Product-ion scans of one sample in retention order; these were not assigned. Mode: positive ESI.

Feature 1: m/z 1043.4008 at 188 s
120.0546(109) / 167.0605(44) / 187.1034(132) / 215.1008(409) / 216.1041(58) / 227.9854(266) / 229.9837(248) / 243.0977(793) / 244.1010(120) / 268.1160(285) / 269.1176(39) / 298.1425(68) / 308.1498(40) / 326.1407(129) / 373.0687(82) / 375.0658(74) / 391.1910(124) / 409.2010(434) / 410.2048(97) / 498.0976(999) / 499.1023(283) / 500.0968(877) / 501.1006(248) / 502.1018(40) / 581.1384(95) / 583.1374(113) / 584.1395(40) / 781.2754(42) / 783.2756(57) / 882.3080(50) / 884.3079(52) / 1023.3893(215) / 1024.3914(111) / 1025.3892(234) / 1026.3914(117) / 1027.3972(38)

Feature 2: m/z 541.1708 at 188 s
120.0549(92) / 142.0604(67) / 227.9854(623) / 228.9890(60) / 229.9845(622) / 230.9857(156) / 258.0828(61) / 267.0931(71) / 280.1071(70) / 289.1079(100) / 318.1160(68) / 331.1255(60) / 332.1173(69) / 340.1324(164) / 341.1277(78) / 345.1245(82) / 354.1306(241) / 363.1357(178) / 386.0321(395) / 387.0316(74) / 388.0286(258) / 403.1226(69) / 421.1346(152) / 477.1719(115) / 492.1353(64) / 509.1533(60) / 515.1909(191) / 518.1595(96) / 518.6595(70) / 519.1562(131) / 531.1658(157) / 531.6655(107) / 532.1638(233) / 532.6685(120) / 533.2012(60) / 541.1704(999)

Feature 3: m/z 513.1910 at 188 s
114.0645(585) / 120.0549(147) / 121.0558(92) / 142.0630(504) / 143.0668(81) / 157.0737(76) / 158.0754(116) / 167.0598(179) / 170.0753(999) / 171.0795(126) / 185.0760(158) / 198.0714(76) / 215.0988(373) / 216.1011(111) / 224.0852(156) / 225.1078(135) / 227.9844(603) / 229.9821(727) / 230.9887(159) / 243.0999(189) / 250.1019(191) / 253.1181(82) / 268.1147(631) / 269.1201(97) / 270.1481(100) / 298.1426(286) / 302.1611(118) / 308.1487(101) / 356.6954(167) / 361.6857(160) / 370.6931(241) / 373.0739(173) / 375.0651(154) / 391.1880(350) / 392.1950(100) / 409.1958(145)

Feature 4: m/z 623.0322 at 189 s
331.9428(87) / 351.9493(44) / 393.9619(149) / 413.9715(99) / 415.9666(89) / 455.9825(159) / 457.9785(39) / 475.9898(158) / 477.9850(289) / 540.0037(728) / 541.0079(98) / 558.0154(245) / 623.0313(999)

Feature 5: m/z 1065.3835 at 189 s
352.1816(24) / 1019.3555(32) / 1021.3455(29) / 1045.3768(49) / 1063.3810(991) / 1065.3824(999)

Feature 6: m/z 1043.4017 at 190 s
120.0545(123) / 167.0596(79) / 187.1060(148) / 215.1011(313) / 216.1038(62) / 227.9884(202) / 229.9830(346) / 230.9863(105) / 243.0987(877) / 244.0995(82) / 268.1160(246) / 298.1425(120) / 308.1476(273) / 309.1506(88) / 326.1555(200) / 327.1647(87) / 373.0692(75) / 375.0635(145) / 391.1926(107) / 409.1996(526) / 410.2053(96) / 439.2506(219) / 440.2535(96) / 466.1109(384) / 467.1090(207) / 498.0988(999) / 499.1039(215) / 500.0970(731) / 501.1013(205) / 581.1401(154) / 583.1360(129) / 884.3145(77) / 1023.3884(223) / 1024.3939(146) / 1025.3907(244) / 1026.3890(117)

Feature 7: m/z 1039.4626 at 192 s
142.0633(73) / 167.0605(123) / 181.1117(144) / 209.1097(99) / 215.1004(162) / 227.9850(537) / 228.9887(117) / 229.9828(717) / 230.9892(98) / 243.0973(586) / 282.1259(71) / 308.1503(836) / 309.1552(141) / 326.1608(925) / 327.1617(245) / 373.0686(87) / 374.0751(76) / 375.0667(140) / 391.1828(81) / 409.2040(227) / 439.2514(823) / 440.2496(277) / 464.1122(907) / 465.1189(214) / 466.1120(999) / 467.1162(246) / 498.0990(675) / 499.1022(147) / 500.0947(289) / 501.1024(92) / 698.2383(73) / 811.3251(87) / 1023.3841(208) / 1024.3929(101) / 1025.3906(125) / 1026.3918(81)

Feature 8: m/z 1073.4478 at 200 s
142.0631(78) / 167.0591(53) / 168.0809(36) / 185.0733(40) / 215.1018(209) / 216.1036(41) / 227.9849(463) / 228.9903(50) / 229.9837(356) / 230.9870(45) / 243.0987(231) / 244.1034(48) / 269.1339(34) / 282.1313(67) / 298.1638(35) / 308.1494(647) / 309.1506(96) / 326.1602(788) / 327.1648(129) / 373.0688(99) / 375.0639(66) / 417.2067(39) / 421.2358(37) / 435.2151(40) / 436.2255(30) / 439.2483(743) / 440.2520(207) / 498.0987(902) / 499.1021(241) / 500.0974(999) / 501.1010(218) / 811.3228(44) / 812.3307(30) / 813.3199(37) / 1051.4192(34) / 1052.4082(34)

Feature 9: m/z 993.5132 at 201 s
153.1202(77) / 167.0587(71) / 181.1141(187) / 184.0343(159) / 185.0734(56) / 209.1101(353) / 210.1119(57) / 225.1068(58) / 282.1302(75) / 294.2047(67) / 308.0945(71) / 308.1489(747) / 309.1511(95) / 322.2020(68) / 326.1606(758) / 327.1668(140) / 329.1176(79) / 420.1625(999) / 421.1659(234) / 421.2348(70) / 422.1580(350) / 423.1632(74) / 439.2490(721) / 440.2530(186) / 457.2613(60) / 533.2484(85) / 733.3750(114) / 734.3751(59) / 735.3697(81) / 834.4228(178) / 835.4243(113) / 836.4187(105) / 947.5195(75) / 957.4839(67) / 975.5026(192) / 976.4987(148)

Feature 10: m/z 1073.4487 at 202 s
140.0833(62) / 142.0617(89) / 167.0604(49) / 168.0817(58) / 187.1061(65) / 215.1018(252) / 216.1033(65) / 227.9868(431) / 229.9839(305) / 230.9875(48) / 243.0997(338) / 244.1023(83) / 269.1393(89) / 308.1483(667) / 309.1493(116) / 326.1609(785) / 327.1641(138) / 373.0654(111) / 375.0620(79) / 388.0299(51) / 418.2112(47) / 435.2219(122) / 439.2496(670) / 440.2536(161) / 441.2545(62) / 498.0987(892) / 499.0990(249) / 500.0975(999) / 501.0991(338) / 502.1038(55) / 583.1322(54) / 811.3325(53) / 813.3271(60) / 1051.4093(63) / 1052.4073(89) / 1053.4119(64)

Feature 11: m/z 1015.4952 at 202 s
90.9488(56) / 243.0949(60) / 308.1469(46) / 407.0047(46) / 454.1410(59) / 455.1513(58) / 464.1204(77) / 541.3311(53) / 610.0192(54) / 644.0075(50) / 666.8675(54) / 880.9382(44) / 1013.3955(84) / 1015.4975(999)

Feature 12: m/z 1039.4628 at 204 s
142.0637(101) / 167.0608(72) / 181.1139(237) / 209.1107(489) / 210.1126(89) / 227.9846(130) / 229.9836(128) / 298.1647(62) / 308.1488(758) / 309.1530(136) / 322.2029(79) / 326.1605(989) / 327.1635(155) / 352.0458(77) / 354.0427(70) / 373.0680(97) / 375.0651(82) / 421.2381(78) / 439.2492(999) / 440.2527(234) / 464.1129(835) / 465.1169(227) / 466.1118(739) / 467.1152(177) / 577.2019(78) / 761.3058(61) / 777.3165(93) / 779.3162(114) / 878.3713(170) / 879.3789(96) / 880.3741(148) / 881.3744(92) / 1019.4535(199) / 1020.4579(119) / 1021.4535(211) / 1022.4514(104)

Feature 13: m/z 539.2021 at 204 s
142.0622(40) / 227.9851(358) / 229.9843(345) / 273.1091(79) / 282.1208(90) / 295.1249(76) / 304.1295(77) / 316.1492(87) / 330.1474(47) / 338.1632(110) / 338.6656(42) / 352.0442(232) / 352.1606(76) / 352.6643(44) / 353.0486(57) / 354.0439(268) / 355.0508(51) / 361.1660(171) / 361.6652(60) / 387.6807(47) / 450.1999(53) / 479.6602(68) / 480.6628(38) / 507.1814(49) / 507.2207(140) / 507.6819(41) / 508.1822(59) / 516.1870(92) / 516.6918(69) / 517.1885(105) / 517.6870(49) / 529.1967(108) / 529.6995(62) / 530.1965(145) / 530.7027(59) / 539.2020(999)

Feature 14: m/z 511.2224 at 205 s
113.0445(106) / 114.0660(410) / 136.0882(845) / 142.0625(999) / 153.1158(120) / 181.1146(378) / 185.0735(349) / 197.1086(95) / 209.1132(286) / 226.1418(138) / 227.9864(685) / 229.9834(564) / 238.1019(183) / 254.1356(143) / 271.1596(125) / 280.1520(93) / 294.2065(133) / 298.1661(222) / 308.1488(630) / 309.1533(90) / 326.1620(340) / 333.7002(144) / 354.7258(231) / 355.2288(117) / 359.7195(506) / 360.2198(312) / 366.2030(142) / 368.7263(174) / 373.0669(146) / 410.2329(134) / 421.2344(102) / 425.2282(108) / 434.2696(145) / 439.2459(120) / 466.1110(88) / 478.2994(135)

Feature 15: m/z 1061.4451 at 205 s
243.0970(24) / 498.1005(22) / 500.0999(42) / 538.2059(24) / 539.2042(22) / 1017.4190(26) / 1041.4402(21) / 1059.4456(973) / 1061.4446(999)

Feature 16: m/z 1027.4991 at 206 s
142.0630(83) / 167.0599(74) / 184.0328(150) / 187.1035(51) / 215.1007(175) / 243.0973(429) / 244.0995(64) / 298.1665(53) / 308.1493(723) / 309.1547(99) / 311.1616(48) / 326.1608(819) / 327.1638(153) / 329.1174(100) / 356.1877(106) / 421.2374(91) / 439.2495(940) / 440.2527(232) / 454.1477(999) / 455.1517(265) / 456.1469(315) / 457.1477(89) / 567.2354(66) / 571.2311(51) / 749.3453(67) / 767.3602(130) / 768.3619(65) / 769.3564(59) / 868.4042(247) / 869.4109(126) / 870.4047(104) / 910.4146(50) / 991.4797(63) / 1009.4862(263) / 1010.4902(174) / 1011.4885(129)

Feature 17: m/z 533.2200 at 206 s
184.0324(487) / 185.0353(74) / 186.0298(119) / 273.1112(56) / 282.1197(60) / 295.1242(61) / 304.1306(52) / 333.1405(61) / 342.0800(292) / 343.0799(43) / 344.0775(105) / 347.1419(38) / 355.1577(51) / 369.1545(65) / 378.1587(88) / 378.6595(48) / 382.6620(54) / 412.1514(47) / 452.6655(98) / 453.1666(71) / 453.6652(51) / 474.6805(80) / 475.1795(43) / 476.1818(44) / 502.2011(82) / 502.7036(66) / 503.2065(42) / 507.2218(78) / 511.2041(101) / 511.7106(53) / 512.2024(69) / 515.2072(39) / 524.2139(174) / 524.7144(108) / 525.2147(79) / 533.2196(999)

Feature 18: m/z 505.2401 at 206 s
114.0637(627) / 120.0542(202) / 142.0623(786) / 143.0668(134) / 158.0756(95) / 170.0760(985) / 184.0324(999) / 185.0336(90) / 185.0725(208) / 186.0307(418) / 187.1018(120) / 198.0731(107) / 215.1014(445) / 220.1168(132) / 225.1037(110) / 226.1396(325) / 243.0972(228) / 252.1578(135) / 254.1339(176) / 280.1518(112) / 298.1662(229) / 308.1484(575) / 309.1500(114) / 326.1610(348) / 328.1902(262) / 329.1145(229) / 366.2067(116) / 371.7201(146) / 376.7130(428) / 377.2129(143) / 385.7187(181) / 410.2351(108) / 421.2366(105) / 439.2523(99) / 468.2593(233) / 469.2521(102)

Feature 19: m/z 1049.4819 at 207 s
243.0991(7) / 498.1007(7) / 533.2191(41) / 533.7216(26) / 534.2200(25) / 534.7198(7) / 535.2328(8) / 695.3315(5) / 1005.4564(28) / 1006.4559(14) / 1007.4551(12) / 1008.4657(5) / 1031.4686(19) / 1032.4771(8) / 1033.4646(10) / 1046.4066(6) / 1047.3680(12) / 1049.4810(999)

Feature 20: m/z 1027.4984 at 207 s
142.0628(92) / 167.0601(88) / 184.0324(200) / 185.0716(56) / 215.1010(211) / 243.0971(499) / 244.1015(83) / 282.1317(71) / 308.1495(783) / 309.1514(109) / 311.1632(60) / 326.1605(921) / 327.1605(160) / 329.1180(76) / 342.0806(54) / 344.1736(67) / 356.1873(96) / 393.2422(80) / 421.2371(53) / 439.2484(707) / 440.2518(190) / 454.1473(999) / 455.1490(322) / 456.1457(299) / 522.2141(52) / 567.2371(73) / 571.2299(66) / 750.3460(51) / 767.3581(78) / 868.4081(230) / 869.4103(100) / 870.4039(89) / 991.4737(56) / 1009.4883(212) / 1010.4922(125) / 1011.4835(78)

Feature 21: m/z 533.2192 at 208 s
114.0626(80) / 120.0560(87) / 142.0607(156) / 184.0329(559) / 186.0288(129) / 227.9842(84) / 229.9874(74) / 262.9048(99) / 272.0844(78) / 315.1743(76) / 333.1387(94) / 338.1135(81) / 342.0793(293) / 343.0858(78) / 344.0797(218) / 355.1549(177) / 356.6530(90) / 369.1549(136) / 378.1562(98) / 404.6736(80) / 405.1735(73) / 443.6645(116) / 452.6691(147) / 467.1706(87) / 476.1719(75) / 502.1996(109) / 502.7061(97) / 507.2232(226) / 508.2103(73) / 511.2096(107) / 515.2150(110) / 515.7065(73) / 524.2162(180) / 524.7092(140) / 525.2198(114) / 533.2187(999)

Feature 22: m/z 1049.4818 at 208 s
226.9319(29) / 243.1003(70) / 308.1489(32) / 326.1595(27) / 373.0704(40) / 420.1835(26) / 439.2554(39) / 498.1035(107) / 499.1004(31) / 739.5774(25) / 851.6062(25) / 912.3718(34) / 1005.4423(30) / 1049.4819(999)

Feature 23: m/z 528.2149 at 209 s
86.0674(123) / 114.0650(539) / 120.0551(161) / 142.0629(891) / 143.0659(96) / 167.0602(136) / 170.0753(999) / 171.0793(136) / 185.0727(266) / 187.1030(135) / 215.1007(542) / 220.1162(123) / 225.1072(97) / 226.1387(280) / 227.9854(896) / 229.9829(914) / 230.9869(100) / 243.0972(215) / 254.1349(204) / 298.1642(392) / 308.1490(589) / 309.1528(118) / 326.1609(307) / 328.1921(290) / 366.2047(150) / 371.7181(153) / 373.0668(186) / 375.0655(199) / 376.7128(485) / 377.2144(251) / 385.7187(188) / 386.2192(117) / 439.2492(143) / 468.2567(237) / 510.3067(110) / 512.2836(164)

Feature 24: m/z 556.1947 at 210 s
227.9852(428) / 228.9889(49) / 229.9834(407) / 273.1101(68) / 282.1185(61) / 295.1248(63) / 304.1311(60) / 333.1414(81) / 346.1503(58) / 347.1412(53) / 355.1569(100) / 356.1482(46) / 369.1543(91) / 378.1604(124) / 382.6585(47) / 386.0310(229) / 387.0346(49) / 388.0296(220) / 389.0335(53) / 476.1438(52) / 496.6542(55) / 497.6540(69) / 507.2211(122) / 524.1767(76) / 525.1757(82) / 533.1823(121) / 533.6839(67) / 534.1809(122) / 534.6827(67) / 545.2379(167) / 546.1893(119) / 546.2344(50) / 546.6908(68) / 547.1891(148) / 547.6906(83) / 556.1942(999)

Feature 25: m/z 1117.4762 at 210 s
186.0945(192) / 187.0958(131) / 243.0970(653) / 298.1630(133) / 308.1470(130) / 326.1619(150) / 352.1773(653) / 370.1903(526) / 439.2479(144) / 483.2762(653) / 484.2870(284) / 498.0999(602) / 499.1060(204) / 500.0956(634) / 501.0985(236) / 555.1939(308) / 556.1940(382) / 578.2095(374) / 578.7107(190) / 811.3148(149) / 813.3050(177) / 912.3527(363) / 914.3596(191) / 1053.3788(145) / 1065.3687(379) / 1066.3875(262) / 1067.3643(395) / 1068.3746(206) / 1073.3817(139) / 1093.4288(841) / 1094.4324(459) / 1095.4290(999) / 1096.4332(463) / 1097.4152(242) / 1098.4501(169) / 1099.4487(223)

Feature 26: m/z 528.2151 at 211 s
86.0668(101) / 114.0647(671) / 120.0547(161) / 142.0627(756) / 143.0649(139) / 149.0615(98) / 170.0755(999) / 185.0723(270) / 187.1044(106) / 215.1007(516) / 225.1086(101) / 226.1377(310) / 227.9857(799) / 229.9829(882) / 238.1032(110) / 243.0982(136) / 254.1369(170) / 298.1634(413) / 299.1659(107) / 308.1501(529) / 309.1512(121) / 326.1605(314) / 328.1909(186) / 341.6891(115) / 366.2057(127) / 373.0673(115) / 375.0664(205) / 376.7123(317) / 377.2131(188) / 385.7145(196) / 386.2190(117) / 410.2354(116) / 439.2490(162) / 468.2537(227) / 510.3066(96) / 512.2864(157)

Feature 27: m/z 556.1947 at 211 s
227.9855(445) / 229.9838(476) / 230.9875(55) / 273.1095(79) / 295.1256(75) / 304.1292(76) / 333.1407(91) / 347.1407(50) / 355.1542(99) / 355.6572(46) / 369.1555(86) / 369.6563(47) / 378.1596(131) / 378.6617(65) / 382.6579(56) / 386.0300(222) / 387.0334(55) / 388.0281(197) / 389.0335(51) / 450.2014(49) / 496.6508(52) / 497.6553(67) / 507.2215(130) / 524.1742(77) / 524.6774(48) / 525.1758(64) / 533.1825(108) / 533.6831(76) / 534.1804(112) / 534.6840(59) / 545.2370(175) / 546.1905(140) / 546.6937(74) / 547.1884(128) / 547.6908(85) / 556.1953(999)

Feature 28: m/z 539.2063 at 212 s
86.0670(123) / 114.0646(561) / 120.0554(248) / 142.0624(999) / 143.0658(114) / 167.0602(120) / 170.0750(933) / 171.0793(195) / 185.0716(262) / 215.0995(384) / 216.1033(105) / 220.1165(220) / 225.1086(103) / 226.1394(253) / 227.9848(795) / 229.9833(863) / 243.0958(237) / 254.1355(199) / 298.1614(416) / 299.1684(116) / 308.1494(624) / 326.1614(366) / 328.1913(291) / 356.1870(121) / 366.2044(146) / 371.7209(180) / 372.2201(103) / 373.0688(98) / 375.0658(221) / 376.7124(442) / 377.2159(203) / 385.7168(225) / 439.2483(137) / 468.2548(170) / 510.3060(122) / 512.2832(147)

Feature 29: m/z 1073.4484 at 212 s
142.0631(95) / 167.0600(138) / 187.1035(112) / 215.1002(260) / 227.9854(173) / 229.9822(180) / 243.0975(588) / 244.0995(119) / 282.1324(79) / 298.1628(87) / 308.1494(907) / 309.1512(196) / 311.1678(112) / 326.1607(999) / 327.1649(214) / 356.1876(120) / 373.0693(92) / 375.0648(87) / 393.2424(87) / 421.2368(102) / 439.2500(965) / 440.2539(238) / 498.0990(915) / 499.1030(181) / 500.0973(761) / 501.0995(215) / 611.1874(80) / 813.3063(118) / 912.3626(161) / 913.3575(90) / 914.3558(188) / 915.3563(100) / 1053.4387(143) / 1054.4401(118) / 1055.4386(167) / 1056.4385(103)

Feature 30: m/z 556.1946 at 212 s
142.0626(63) / 227.9856(390) / 229.9840(425) / 230.9879(77) / 260.1035(53) / 304.1317(73) / 333.1404(102) / 346.1534(72) / 355.1568(117) / 356.1435(57) / 369.1550(83) / 378.1576(107) / 383.1655(46) / 386.0303(264) / 387.0282(57) / 388.0288(225) / 389.0381(52) / 405.1731(51) / 451.1856(56) / 475.1404(50) / 476.1465(56) / 496.6615(60) / 497.6560(85) / 498.1558(89) / 507.2183(117) / 524.1770(105) / 525.1710(103) / 525.6749(46) / 533.1829(83) / 534.1796(109) / 534.6843(75) / 545.2390(156) / 546.1903(143) / 547.1865(154) / 547.6966(47) / 556.1940(999)

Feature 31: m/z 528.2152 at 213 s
114.0648(501) / 142.0631(529) / 143.0687(153) / 167.0592(157) / 170.0766(999) / 185.0711(212) / 187.1032(186) / 215.1010(287) / 225.1052(144) / 226.1410(229) / 227.9863(742) / 229.9841(661) / 238.1019(144) / 243.0961(202) / 254.1344(100) / 280.1478(122) / 298.1637(292) / 308.1492(475) / 326.1594(334) / 328.1898(256) / 329.1906(111) / 366.2042(158) / 371.7238(145) / 373.0680(122) / 375.0635(145) / 376.7116(280) / 377.2129(257) / 410.2361(123) / 411.2328(132) / 421.2300(108) / 425.2328(111) / 468.2500(134) / 469.2633(133) / 510.2999(102) / 512.2863(190) / 513.2819(104)

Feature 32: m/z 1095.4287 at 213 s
556.1962(23) / 1049.4097(25) / 1051.3967(35) / 1052.4071(24) / 1093.4301(920) / 1095.4312(999)

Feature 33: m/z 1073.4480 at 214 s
142.0628(104) / 167.0600(78) / 185.0731(68) / 187.1028(67) / 215.0995(227) / 227.9864(181) / 229.9841(174) / 243.0974(606) / 244.1023(124) / 282.1323(66) / 298.1642(68) / 308.1487(904) / 309.1525(151) / 326.1599(999) / 327.1637(152) / 356.1873(73) / 373.0666(68) / 375.0642(100) / 393.2478(77) / 421.2342(67) / 439.2498(847) / 440.2546(177) / 498.0996(699) / 499.1003(198) / 500.0977(593) / 501.1015(190) / 811.3092(96) / 813.3016(88) / 912.3561(119) / 913.3548(76) / 914.3549(188) / 915.3537(98) / 1053.4363(173) / 1054.4374(67) / 1055.4377(150) / 1056.4404(85)

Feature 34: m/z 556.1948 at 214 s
142.0626(86) / 227.9836(427) / 229.9830(463) / 273.1119(62) / 282.1208(54) / 286.1237(59) / 295.1253(97) / 304.1329(85) / 334.1474(77) / 346.1555(61) / 347.1434(98) / 355.1560(91) / 369.1481(58) / 369.6575(80) / 378.1569(108) / 378.6626(100) / 386.0275(290) / 388.0291(231) / 434.1357(73) / 451.1857(67) / 488.1506(56) / 496.6533(60) / 497.6506(100) / 498.1588(70) / 507.2222(95) / 508.2202(72) / 524.1720(94) / 533.1838(103) / 534.1794(225) / 534.6814(78) / 545.2379(235) / 546.1888(178) / 546.6893(68) / 547.1884(110) / 548.1877(57) / 556.1946(999)

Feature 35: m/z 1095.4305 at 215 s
622.0203(23) / 644.0145(23) / 1049.4071(24) / 1050.3989(26) / 1051.3984(32) / 1093.4336(947) / 1095.4297(999)

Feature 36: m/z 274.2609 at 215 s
84.9287(37) / 88.0461(84) / 97.9639(26) / 99.9589(38) / 102.0645(35) / 106.0586(63) / 114.9787(23) / 151.9379(26) / 158.9054(73) / 176.9237(25) / 192.9184(26) / 194.9204(22) / 212.2182(41) / 230.2325(53) / 256.2488(209) / 274.2599(999)

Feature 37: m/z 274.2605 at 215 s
70.0333(21) / 71.0531(18) / 84.9293(71) / 99.9589(28) / 102.0632(36) / 106.0596(113) / 138.8862(18) / 140.8962(21) / 152.9213(21) / 158.9028(37) / 176.9193(20) / 212.2224(22) / 230.2331(70) / 230.9439(22) / 256.2479(225) / 257.2529(18) / 274.2612(999)

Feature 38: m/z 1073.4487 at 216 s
120.0586(78) / 167.0608(123) / 215.0972(224) / 216.1078(79) / 227.9861(173) / 229.9806(168) / 243.0978(515) / 244.1006(132) / 282.1321(91) / 283.1710(95) / 308.1505(913) / 309.1545(119) / 311.1648(84) / 326.1612(999) / 327.1649(241) / 356.1850(103) / 375.0695(94) / 421.2385(100) / 422.2387(74) / 439.2475(830) / 440.2493(296) / 498.0997(843) / 499.1011(230) / 500.0962(831) / 501.0969(205) / 795.2878(102) / 813.3008(88) / 814.3132(81) / 912.3440(139) / 913.3599(85) / 914.3533(181) / 915.3603(89) / 1053.4343(138) / 1054.4302(133) / 1055.4406(204) / 1056.4474(140)

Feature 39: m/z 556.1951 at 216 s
120.0546(59) / 221.0876(63) / 227.9842(318) / 229.9825(341) / 230.9835(68) / 273.1137(63) / 282.1134(84) / 295.1206(71) / 324.1411(66) / 333.1396(157) / 347.1430(55) / 350.8904(56) / 355.1577(80) / 355.6621(140) / 375.6633(90) / 378.1556(61) / 382.6610(81) / 386.0306(119) / 388.0328(224) / 404.6741(55) / 428.4425(55) / 432.8569(70) / 434.1251(69) / 475.1371(66) / 496.6509(197) / 507.2250(160) / 524.1740(66) / 525.6718(57) / 533.6922(57) / 534.1764(87) / 534.6827(168) / 545.2386(148) / 546.1871(160) / 547.1911(99) / 550.1834(53) / 556.1920(999)

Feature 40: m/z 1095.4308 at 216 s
193.0612(45) / 1051.3936(55) / 1093.4308(999) / 1095.4312(947)

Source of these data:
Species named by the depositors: Rivulariaceae
MS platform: maXis
Method: C18 reversed phase LC-MS/MS, maXis Q-TOF, ESI
Project: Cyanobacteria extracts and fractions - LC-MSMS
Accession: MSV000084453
